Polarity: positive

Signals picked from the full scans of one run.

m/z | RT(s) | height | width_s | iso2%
649.632 | 935 | 3.4e1 | 6 | -
243.877 | 935 | 3.2e1 | 5 | -
158.961 | 935 | 2.7e1 | 9 | -
521.470 | 935 | 2.6e1 | 4 | -
533.486 | 935 | 2.3e1 | 9 | -
646.622 | 935 | 6.5e1 | 27 | -
141.984 | 935 | 6.2e1 | 6 | -
528.546 | 935 | 4.2e1 | 8 | -
245.876 | 935 | 2.3e1 | 6 | -
500.512 | 935 | 1.9e1 | 5 | -
149.931 | 935 | 1.0e1 | 5 | -
565.550 | 936 | 6.5e1 | 8 | -
498.495 | 936 | 5.7e1 | 15 | -
518.459 | 936 | 3.8e1 | 5 | -
670.605 | 936 | 3.5e1 | 5 | -
165.985 | 936 | 3.0e1 | 6 | -
138.972 | 936 | 2.5e1 | 3 | -
495.467 | 936 | 2.3e1 | 13 | -
444.453 | 936 | 1.1e1 | 5 | -
690.677 | 936 | 4.6e1 | 4 | -
652.639 | 936 | 4.4e1 | 4 | -
523.503 | 936 | 3.9e1 | 5 | -
651.656 | 936 | 3.9e1 | 12 | -
671.624 | 936 | 2.1e1 | 5 | -
588.537 | 937 | 6.3e1 | 4 | -
569.571 | 937 | 3.8e1 | 4 | -
146.980 | 937 | 3.6e1 | 10 | -
659.619 | 937 | 2.9e1 | 7 | -
675.651 | 937 | 2.8e1 | 3 | -
571.585 | 937 | 1.1e1 | 6 | -
137.960 | 937 | 9.4e0 | 4 | -
586.528 | 937 | 4.9e1 | 6 | -
663.647 | 937 | 2.8e1 | 4 | -
740.696 | 937 | 1.5e1 | 6 | -
136.021 | 937 | 1.3e1 | 4 | -
183.964 | 937 | 1.3e1 | 3 | -
438.386 | 937 | 1.3e1 | 5 | -
339.342 | 938 | 6.1e1 | 3 | -
520.480 | 938 | 5.6e1 | 49 | -
644.600 | 938 | 5.4e1 | 3 | -
484.481 | 938 | 4.6e1 | 10 | -
628.581 | 938 | 4.5e1 | 8 | -
623.621 | 938 | 3.9e1 | 7 | -
758.571 | 938 | 3.3e1 | 3 | -
658.623 | 938 | 4.8e1 | 5 | -
591.564 | 938 | 4.8e1 | 11 | -
581.574 | 938 | 4.6e1 | 13 | -
642.585 | 938 | 4.0e1 | 6 | -
541.543 | 938 | 3.9e1 | 7 | -
480.444 | 938 | 3.0e1 | 3 | -
661.645 | 938 | 2.8e1 | 7 | -
571.464 | 938 | 2.7e1 | 7 | -
673.637 | 938 | 2.6e1 | 5 | -
545.489 | 938 | 2.3e1 | 4 | -
157.080 | 939 | 6.0e1 | 9 | -
765.464 | 939 | 5.1e1 | 18 | -
633.608 | 939 | 4.0e1 | 16 | -
542.556 | 939 | 3.9e1 | 6 | -
673.620 | 939 | 2.5e1 | 5 | -
284.907 | 939 | 1.4e1 | 5 | -
167.987 | 939 | 1.2e1 | 5 | -
301.142 | 939 | 1.2e1 | 7 | -
502.418 | 939 | 1.2e1 | 6 | -
557.465 | 939 | 1.1e1 | 2 | -
607.588 | 939 | 4.5e1 | 3 | -
612.539 | 939 | 4.5e1 | 4 | -
647.630 | 939 | 3.0e1 | 6 | -
101.009 | 939 | 2.7e1 | 13 | -
573.519 | 939 | 2.5e1 | 9 | -
454.445 | 939 | 1.7e1 | 5 | -
787.418 | 939 | 1.2e1 | 4 | -
521.486 | 940 | 3.0e1 | 5 | -
597.604 | 940 | 2.7e1 | 7 | -
615.551 | 940 | 2.4e1 | 3 | -
599.394 | 940 | 1.9e1 | 3 | -
624.625 | 940 | 6.5e1 | 8 | -
678.678 | 940 | 5.0e1 | 10 | -
603.565 | 940 | 4.2e1 | 10 | -
601.548 | 940 | 3.0e1 | 4 | -
101.506 | 940 | 2.2e1 | 13 | -
712.648 | 940 | 1.7e1 | 6 | -
493.451 | 940 | 1.6e1 | 7 | -
759.555 | 940 | 1.5e1 | 4 | -
658.615 | 941 | 5.0e1 | 7 | -
609.609 | 941 | 4.8e1 | 20 | -
494.461 | 941 | 4.7e1 | 6 | -
555.558 | 941 | 4.3e1 | 6 | -
587.532 | 941 | 3.7e1 | 4 | -
513.510 | 941 | 3.1e1 | 3 | -
145.950 | 941 | 2.9e1 | 5 | -
112.080 | 941 | 1.0e1 | 6 | -
553.540 | 941 | 5.6e1 | 9 | -
575.526 | 941 | 4.0e1 | 10 | -
518.467 | 941 | 3.5e1 | 7 | -
692.690 | 941 | 3.2e1 | 8 | -
142.989 | 941 | 2.8e1 | 14 | -
486.483 | 941 | 2.1e1 | 5 | -
481.449 | 941 | 1.9e1 | 6 | -
442.861 | 941 | 1.2e1 | 5 | -
141.981 | 942 | 6.3e1 | 19 | -
621.608 | 942 | 4.8e1 | 12 | -
556.579 | 942 | 3.9e1 | 6 | -
642.600 | 942 | 3.7e1 | 4 | -
570.595 | 942 | 3.2e1 | 3 | -
742.719 | 942 | 1.5e1 | 7 | -
747.708 | 942 | 1.2e1 | 4 | -
453.770 | 942 | 1.2e1 | 5 | -
617.577 | 942 | 3.9e1 | 5 | -
659.626 | 942 | 3.5e1 | 6 | -
442.453 | 942 | 1.3e1 | 4 | -
596.609 | 943 | 6.3e1 | 3 | -
546.494 | 943 | 5.6e1 | 10 | -
635.618 | 943 | 4.1e1 | 7 | -
547.500 | 943 | 3.4e1 | 7 | -
468.456 | 943 | 2.5e1 | 6 | -
663.455 | 943 | 1.9e1 | 5 | -
787.433 | 943 | 1.4e1 | 5 | -
650.653 | 943 | 5.4e1 | 3 | -
628.573 | 943 | 5.0e1 | 21 | -
640.574 | 943 | 3.2e1 | 5 | -
665.674 | 943 | 3.2e1 | 7 | -
158.966 | 943 | 3.1e1 | 14 | -
583.604 | 943 | 3.0e1 | 6 | -
143.067 | 943 | 2.7e1 | 24 | -
565.550 | 944 | 5.9e1 | 3 | -
758.556 | 944 | 4.7e1 | 5 | -
581.573 | 944 | 4.6e1 | 4 | -
595.594 | 944 | 4.2e1 | 3 | -
694.696 | 944 | 2.7e1 | 6 | -
507.465 | 944 | 2.2e1 | 10 | -
483.475 | 944 | 2.0e1 | 6 | -
306.887 | 944 | 1.5e1 | 5 | -
757.725 | 944 | 1.0e1 | 4 | -
652.659 | 944 | 5.4e1 | 8 | -
553.549 | 944 | 5.4e1 | 6 | -
140.994 | 944 | 5.2e1 | 19 | -
563.533 | 944 | 5.2e1 | 14 | -
145.957 | 944 | 4.7e1 | 15 | -
558.500 | 944 | 4.4e1 | 6 | -
544.477 | 944 | 3.5e1 | 8 | -
470.466 | 944 | 3.1e1 | 4 | -
677.664 | 944 | 2.5e1 | 5 | -
110.017 | 944 | 1.7e1 | 13 | -
430.903 | 944 | 1.6e1 | 5 | -
660.631 | 945 | 6.8e1 | 8 | -
676.670 | 945 | 4.6e1 | 5 | -
537.511 | 945 | 3.7e1 | 2 | -
165.987 | 945 | 2.1e1 | 13 | -
631.593 | 945 | 4.0e1 | 10 | -
492.449 | 945 | 3.7e1 | 5 | -
243.883 | 945 | 3.4e1 | 8 | -
521.474 | 945 | 3.4e1 | 6 | -
613.551 | 945 | 2.2e1 | 5 | -
763.435 | 945 | 2.0e1 | 4 | -
691.704 | 945 | 1.7e1 | 4 | -
508.476 | 946 | 5.5e1 | 7 | -
656.608 | 946 | 3.6e1 | 4 | -
659.617 | 946 | 3.2e1 | 3 | -
430.909 | 946 | 2.3e1 | 4 | -
573.391 | 946 | 2.2e1 | 6 | -
499.496 | 946 | 2.0e1 | 11 | -
479.433 | 946 | 1.1e1 | 3 | -
577.546 | 946 | 5.5e1 | 15 | -
494.460 | 946 | 4.7e1 | 4 | -
690.675 | 946 | 4.1e1 | 6 | -
601.539 | 946 | 3.6e1 | 4 | -
702.687 | 946 | 2.7e1 | 6 | -
629.573 | 946 | 2.7e1 | 12 | -
101.006 | 946 | 2.1e1 | 8 | -
568.424 | 946 | 1.7e1 | 6 | -
766.453 | 946 | 1.3e1 | 3 | -
105.950 | 946 | 1.1e1 | 8 | -
605.588 | 947 | 4.8e1 | 4 | -
523.498 | 947 | 4.4e1 | 13 | -
612.520 | 947 | 4.2e1 | 5 | -
541.546 | 947 | 4.1e1 | 5 | -
223.985 | 947 | 3.9e1 | 11 | -
670.627 | 947 | 3.3e1 | 9 | -
399.309 | 947 | 1.2e1 | 5 | -
567.560 | 947 | 6.2e1 | 22 | -
591.566 | 947 | 5.1e1 | 3 | -
485.342 | 947 | 3.5e1 | 2 | -
518.462 | 947 | 3.2e1 | 5 | -
103.955 | 947 | 2.8e1 | 16 | -
641.581 | 947 | 2.0e1 | 6 | -
683.623 | 947 | 1.8e1 | 3 | -
476.425 | 947 | 1.3e1 | 9 | -
569.453 | 947 | 1.0e1 | 5 | -
638.646 | 948 | 6.1e1 | 4 | -
644.601 | 948 | 5.4e1 | 7 | -
600.545 | 948 | 5.4e1 | 7 | -
525.512 | 948 | 5.1e1 | 18 | -
586.531 | 948 | 5.0e1 | 6 | -
575.528 | 948 | 4.3e1 | 3 | -
700.660 | 948 | 3.3e1 | 7 | -
513.525 | 948 | 3.0e1 | 5 | -
714.688 | 948 | 2.6e1 | 7 | -
663.467 | 948 | 1.9e1 | 6 | -
269.210 | 948 | 1.0e1 | 5 | -
555.561 | 948 | 4.9e1 | 4 | -
